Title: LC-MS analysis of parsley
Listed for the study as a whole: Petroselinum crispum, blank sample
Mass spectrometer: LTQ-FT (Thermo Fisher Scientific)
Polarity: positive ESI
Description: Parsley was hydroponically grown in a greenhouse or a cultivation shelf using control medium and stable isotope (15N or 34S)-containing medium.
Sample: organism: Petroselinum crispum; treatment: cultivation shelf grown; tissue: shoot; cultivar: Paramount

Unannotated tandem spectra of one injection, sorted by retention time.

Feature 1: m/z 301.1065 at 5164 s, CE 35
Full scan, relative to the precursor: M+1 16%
233.0616,100
234.0341,26

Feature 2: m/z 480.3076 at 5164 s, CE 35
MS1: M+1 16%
339.3389,73
419.2636,7
462.2857,100

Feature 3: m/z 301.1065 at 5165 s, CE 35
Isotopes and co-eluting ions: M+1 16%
233.0429,100

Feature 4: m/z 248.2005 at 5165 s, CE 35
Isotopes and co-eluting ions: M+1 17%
104.9793,47
121.9683,100

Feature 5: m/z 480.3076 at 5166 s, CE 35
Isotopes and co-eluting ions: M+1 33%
339.3066,79
419.0656,6
462.2650,100

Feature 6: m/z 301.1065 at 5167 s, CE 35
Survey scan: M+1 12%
233.0388,100

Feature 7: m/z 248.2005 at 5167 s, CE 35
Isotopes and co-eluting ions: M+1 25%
104.9508,47
122.0201,100

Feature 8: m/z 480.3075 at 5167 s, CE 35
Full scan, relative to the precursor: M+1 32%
339.3472,83
419.1165,7
462.2195,100

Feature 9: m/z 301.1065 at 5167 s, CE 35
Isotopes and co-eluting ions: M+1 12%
233.0474,100
234.0518,26

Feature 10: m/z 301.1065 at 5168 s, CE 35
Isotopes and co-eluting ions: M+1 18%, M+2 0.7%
233.0263,100

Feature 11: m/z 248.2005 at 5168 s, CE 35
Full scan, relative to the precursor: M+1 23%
104.9684,48
121.9666,100

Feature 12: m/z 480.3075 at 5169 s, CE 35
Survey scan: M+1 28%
339.4106,79
419.2605,8
462.2491,100

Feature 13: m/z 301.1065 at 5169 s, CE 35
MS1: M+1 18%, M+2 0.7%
233.0591,100
234.0556,19

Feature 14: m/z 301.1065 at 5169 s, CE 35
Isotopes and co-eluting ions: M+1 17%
233.0187,100

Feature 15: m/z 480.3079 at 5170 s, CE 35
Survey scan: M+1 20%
339.3376,76
419.1156,10
462.2234,100

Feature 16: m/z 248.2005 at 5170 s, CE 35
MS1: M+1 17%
104.9858,45
121.9750,100

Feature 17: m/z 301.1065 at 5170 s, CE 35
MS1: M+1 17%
233.0609,100
234.0450,36

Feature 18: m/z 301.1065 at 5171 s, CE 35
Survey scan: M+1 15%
233.0045,100

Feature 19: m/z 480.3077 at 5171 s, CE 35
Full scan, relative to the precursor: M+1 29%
419.2093,8
462.2354,100

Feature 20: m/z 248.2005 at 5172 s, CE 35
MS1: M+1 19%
104.9881,48
121.9959,100

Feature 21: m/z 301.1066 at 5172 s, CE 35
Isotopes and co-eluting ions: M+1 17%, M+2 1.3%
233.0321,100

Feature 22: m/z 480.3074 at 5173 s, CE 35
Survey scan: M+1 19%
339.3210,85
419.1648,9
462.2160,100

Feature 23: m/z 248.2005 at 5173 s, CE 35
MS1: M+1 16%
104.9533,46
121.9555,100

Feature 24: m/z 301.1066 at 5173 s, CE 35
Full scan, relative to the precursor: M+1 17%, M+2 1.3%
233.0804,100
234.0536,19

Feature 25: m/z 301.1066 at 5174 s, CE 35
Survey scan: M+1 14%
233.0126,100

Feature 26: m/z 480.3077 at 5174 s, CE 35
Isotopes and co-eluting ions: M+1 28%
339.3118,66
419.1889,8
462.2314,100

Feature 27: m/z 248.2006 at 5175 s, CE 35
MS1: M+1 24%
104.9988,51
121.9932,100

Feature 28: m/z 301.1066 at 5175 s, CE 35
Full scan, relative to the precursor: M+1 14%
233.0914,100
234.0389,16

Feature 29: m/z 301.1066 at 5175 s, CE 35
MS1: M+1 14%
233.0680,100

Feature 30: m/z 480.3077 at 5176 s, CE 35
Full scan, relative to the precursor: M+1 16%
339.3352,83
419.1494,9
462.2210,100

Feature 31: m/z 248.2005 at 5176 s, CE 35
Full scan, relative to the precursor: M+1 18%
104.9967,46
121.9814,100

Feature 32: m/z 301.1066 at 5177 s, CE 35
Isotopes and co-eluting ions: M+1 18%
233.0302,100

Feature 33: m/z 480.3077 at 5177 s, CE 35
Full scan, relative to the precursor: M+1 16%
339.3138,84
419.2895,8
462.2305,100

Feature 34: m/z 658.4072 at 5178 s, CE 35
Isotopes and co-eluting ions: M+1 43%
306.3234,11
337.3265,14
431.3249,6
517.4948,100
615.2817,13
640.5067,60

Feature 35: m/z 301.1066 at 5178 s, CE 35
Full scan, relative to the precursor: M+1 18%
233.0209,100
234.0425,28

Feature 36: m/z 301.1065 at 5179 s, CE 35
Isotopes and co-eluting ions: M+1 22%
233.0314,100

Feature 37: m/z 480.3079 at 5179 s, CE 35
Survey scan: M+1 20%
339.4185,78
419.0706,7
462.2176,100

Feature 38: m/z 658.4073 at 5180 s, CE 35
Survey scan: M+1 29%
306.3397,10
337.3868,17
431.3292,5
517.4209,100
615.3290,15
640.4193,56

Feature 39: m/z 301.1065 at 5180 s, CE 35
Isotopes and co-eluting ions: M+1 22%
233.0516,100
234.0465,29

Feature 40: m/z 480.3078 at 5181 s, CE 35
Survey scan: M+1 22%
339.4056,85
419.1252,10
462.2586,100

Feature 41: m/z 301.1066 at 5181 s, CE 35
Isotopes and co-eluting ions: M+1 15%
233.0189,100

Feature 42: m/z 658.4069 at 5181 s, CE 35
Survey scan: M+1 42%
306.3489,10
337.3798,17
431.4659,5
517.3975,100
615.3853,9
640.4901,53

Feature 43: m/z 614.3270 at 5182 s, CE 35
260.9081,10
265.1334,12
289.2858,13
293.3186,13
393.2452,13
421.2900,14
432.9068,12
464.2734,15
479.1310,21
483.5092,15
502.9451,14
521.5734,10
544.6454,21
545.4966,70
546.3724,35
553.3690,19
555.5546,14
572.7964,16
579.3629,10
581.1750,9
595.5916,100
596.5688,65

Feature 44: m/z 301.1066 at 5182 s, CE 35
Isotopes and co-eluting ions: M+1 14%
233.0307,100

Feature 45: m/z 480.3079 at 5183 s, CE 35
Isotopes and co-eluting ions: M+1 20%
339.3637,82
419.2208,7
462.2718,100

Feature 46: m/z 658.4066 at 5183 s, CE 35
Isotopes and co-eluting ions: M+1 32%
306.3163,10
337.3733,20
431.4026,6
517.3748,100
615.3277,12
640.0280,14
640.6407,47

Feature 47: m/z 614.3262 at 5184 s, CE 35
279.2684,11
332.2808,14
376.2468,14
382.4069,10
386.2770,8
426.3045,9
429.2413,10
479.4684,21
501.6689,9
543.8735,13
544.6537,10
545.3878,60
546.4229,20
553.4167,23
565.2897,10
567.6880,17
572.9377,9
578.6596,25
583.2004,12
595.3677,100
596.3939,45
597.2903,10

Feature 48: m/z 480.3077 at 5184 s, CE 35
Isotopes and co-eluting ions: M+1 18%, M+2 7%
339.3276,77
419.3380,5
462.2398,100

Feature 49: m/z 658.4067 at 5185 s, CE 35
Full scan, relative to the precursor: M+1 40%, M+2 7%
337.3098,16
431.3754,5
517.4036,100
615.2554,14
640.4788,54

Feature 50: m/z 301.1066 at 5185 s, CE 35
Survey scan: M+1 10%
233.0045,100

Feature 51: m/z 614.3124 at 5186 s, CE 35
191.1920,13
332.9330,14
376.2667,23
409.4030,9
463.3437,8
479.4513,28
480.3263,9
483.4767,9
496.9901,10
541.5713,8
542.3531,9
544.1976,16
545.4539,49
546.5600,27
551.3898,9
553.4058,24
568.0706,17
571.4134,8
577.5566,12
595.3720,60
596.3776,100
597.3303,12

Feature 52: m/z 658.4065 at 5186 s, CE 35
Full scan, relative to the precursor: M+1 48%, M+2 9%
306.3233,9
337.3273,19
431.3945,6
517.4370,100
615.4121,13
640.5374,59

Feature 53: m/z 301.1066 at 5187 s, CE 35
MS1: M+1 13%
233.0186,100

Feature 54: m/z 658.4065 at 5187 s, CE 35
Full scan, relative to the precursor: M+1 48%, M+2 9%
306.3319,14
307.3715,5
337.2882,19
338.3338,9
431.3525,7
517.4015,100
518.5286,61
615.3692,15
616.3316,9
640.5290,54
641.5666,39

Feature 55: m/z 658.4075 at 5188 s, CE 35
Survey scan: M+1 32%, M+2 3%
306.3589,10
337.2915,20
431.3831,7
517.4172,100
615.3824,15
640.4632,59

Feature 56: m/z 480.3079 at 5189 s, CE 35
339.3103,71
419.0292,8
462.2318,100

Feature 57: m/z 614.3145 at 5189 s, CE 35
243.1424,10
292.2064,8
307.2969,10
369.2043,9
376.0906,45
426.2735,10
457.3861,9
483.2266,13
484.1648,11
493.2322,8
497.6562,9
515.4196,10
536.9798,8
545.1653,19
551.4245,7
553.2130,23
567.9701,47
578.1777,10
582.5941,8
585.2352,8
595.5151,100
596.3734,53

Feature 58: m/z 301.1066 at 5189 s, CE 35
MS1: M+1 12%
233.0324,100
286.1420,4

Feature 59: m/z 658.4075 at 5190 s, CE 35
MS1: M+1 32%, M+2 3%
306.3301,11
337.2779,20
431.4238,7
517.4069,100
518.4218,56
615.3285,14
616.3613,11
640.5129,54
641.5886,31

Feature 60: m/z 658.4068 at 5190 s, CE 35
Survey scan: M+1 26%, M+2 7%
306.3286,9
337.3922,16
431.4537,5
517.3988,100
615.3475,14
639.8447,7
640.5535,50

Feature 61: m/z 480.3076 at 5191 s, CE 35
339.3444,77
419.0091,8
462.2017,100
463.3527,6

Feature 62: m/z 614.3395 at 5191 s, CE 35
260.7059,16
369.2700,19
376.2065,99
453.3228,16
473.2172,15
479.4322,17
484.3029,16
503.5056,24
525.3514,15
543.5700,13
545.3798,44
553.4356,15
561.4264,16
567.7927,58
570.5006,15
577.8272,24
579.4133,15
581.3192,18
582.4143,17
595.4412,100
596.3859,91
597.3912,23

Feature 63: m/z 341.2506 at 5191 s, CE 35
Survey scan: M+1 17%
121.0923,4
135.0368,5
245.1323,5
247.2884,8
305.2413,5
323.3526,100
